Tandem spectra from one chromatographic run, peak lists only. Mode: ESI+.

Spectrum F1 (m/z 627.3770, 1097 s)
158.059|6.5%
170.059|11.8%
172.075|3.6%
173.082|2.7%
184.075|3.1%
186.092|2.6%
198.090|2.6%
200.070|3.2%
254.153|6.9%
255.160|4.3%
256.169|19.7%
257.172|2.9%
282.184|11.3%
283.188|3.4%
298.180|8.2%
299.187|2.8%
300.195|100.0%
301.198|20.8%
328.226|2.7%
329.197|6.2%
553.341|3.1%
627.378|5.8%

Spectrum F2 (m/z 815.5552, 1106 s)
315.104|5.4%
521.419|6.2%
813.533|100.0%
815.556|60.7%

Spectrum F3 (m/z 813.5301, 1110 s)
169.047|2.9%
267.192|3.9%
295.226|5.4%
315.105|40.7%
316.109|5.0%
333.115|3.9%
521.417|18.6%
522.421|6.5%
559.311|3.5%
587.339|3.8%
667.478|6.4%
668.479|3.0%
813.534|100.0%

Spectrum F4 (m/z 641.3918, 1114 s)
158.059|4.0%
170.059|8.8%
172.075|4.0%
184.075|3.1%
254.153|6.7%
255.159|5.1%
256.168|16.2%
257.172|4.1%
282.184|12.2%
298.176|7.9%
300.195|100.0%
301.198|18.1%
343.214|4.8%
641.395|6.7%

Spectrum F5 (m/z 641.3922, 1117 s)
158.060|4.1%
170.059|8.4%
172.074|2.2%
173.083|2.2%
184.073|2.5%
186.090|2.5%
200.069|2.1%
254.154|4.7%
255.161|4.2%
256.169|16.7%
257.172|2.9%
282.185|14.0%
283.189|2.3%
298.180|8.9%
299.184|2.8%
300.195|100.0%
301.199|19.1%
342.206|2.1%
343.214|8.1%
344.218|2.2%
553.344|3.2%
641.394|6.4%

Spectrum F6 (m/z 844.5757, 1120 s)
300.194|5.5%
842.100|7.9%
842.605|11.1%
844.578|100.0%

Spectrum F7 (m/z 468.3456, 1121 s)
176.069|4.7%
300.195|100.0%
301.198|17.0%
468.345|18.2%

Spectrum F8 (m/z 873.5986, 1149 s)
117.090|5.7%
871.121|13.7%
871.626|9.2%
873.599|100.0%

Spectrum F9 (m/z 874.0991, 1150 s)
871.124|5.4%
871.622|9.4%
872.126|7.7%
874.102|100.0%

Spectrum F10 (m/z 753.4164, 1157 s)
315.190|2.8%
753.418|100.0%

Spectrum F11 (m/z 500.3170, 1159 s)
83.085|3.5%
95.084|3.2%
97.100|3.3%
121.101|3.1%
135.116|3.2%
149.133|3.4%
173.082|5.9%
191.179|4.8%
198.090|3.4%
209.189|9.2%
219.210|3.7%
227.200|16.6%
237.221|8.4%
255.232|8.6%
284.200|100.0%
285.203|15.6%
498.422|11.1%
500.320|32.9%

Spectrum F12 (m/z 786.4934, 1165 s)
195.001|3.4%
300.195|100.0%
301.198|21.1%
315.103|3.4%
786.497|8.3%

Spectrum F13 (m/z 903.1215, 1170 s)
117.091|5.5%
900.150|8.0%
900.647|12.5%
901.148|8.2%
903.123|100.0%

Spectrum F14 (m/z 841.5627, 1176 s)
295.223|4.6%
315.105|28.9%
549.449|15.1%
550.451|7.0%
695.508|7.0%
841.563|100.0%

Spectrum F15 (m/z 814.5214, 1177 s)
300.195|100.0%
301.198|19.8%
302.204|2.1%
814.524|17.1%

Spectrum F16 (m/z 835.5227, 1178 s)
123.043|5.2%
167.142|9.3%
221.153|2.5%
255.230|2.5%
256.168|3.9%
268.169|3.9%
300.195|100.0%
301.199|17.9%
494.326|2.9%
835.527|42.1%

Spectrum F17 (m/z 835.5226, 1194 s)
123.043|2.4%
167.142|4.3%
300.195|100.0%
301.199|17.5%
835.524|27.1%

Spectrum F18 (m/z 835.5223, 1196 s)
167.141|3.2%
300.195|100.0%
301.199|18.8%
835.524|29.8%

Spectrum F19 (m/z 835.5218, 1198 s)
123.044|3.2%
167.142|5.4%
300.196|100.0%
301.199|19.9%
835.527|23.5%

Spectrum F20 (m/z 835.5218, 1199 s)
123.044|3.3%
167.142|6.2%
282.185|2.7%
300.195|100.0%
301.199|20.6%
302.201|2.1%
835.525|27.3%

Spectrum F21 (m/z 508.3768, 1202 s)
300.195|100.0%
301.199|17.8%
508.378|23.3%

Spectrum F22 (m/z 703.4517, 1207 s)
119.085|1.5%
703.454|100.0%

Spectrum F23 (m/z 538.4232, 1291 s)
300.196|100.0%
301.199|17.8%
302.203|2.4%
538.425|21.8%

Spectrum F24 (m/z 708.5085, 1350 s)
95.085|3.0%
383.139|3.4%
439.202|23.4%
440.207|6.9%
495.266|100.0%
496.269|31.5%
551.328|42.2%
552.332|16.3%
607.390|12.0%
608.395|5.3%
663.453|44.4%
664.458|22.3%
665.460|4.4%
706.149|3.2%
706.494|7.1%
708.511|62.9%

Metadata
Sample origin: Burkholderia
Acquired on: impact
Time: 48 h
Extract: ethyl acetate
Strain: Burkholderia thailandensis E264
Medium: LB
Data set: Burkholderia trimethoprim LB
Repository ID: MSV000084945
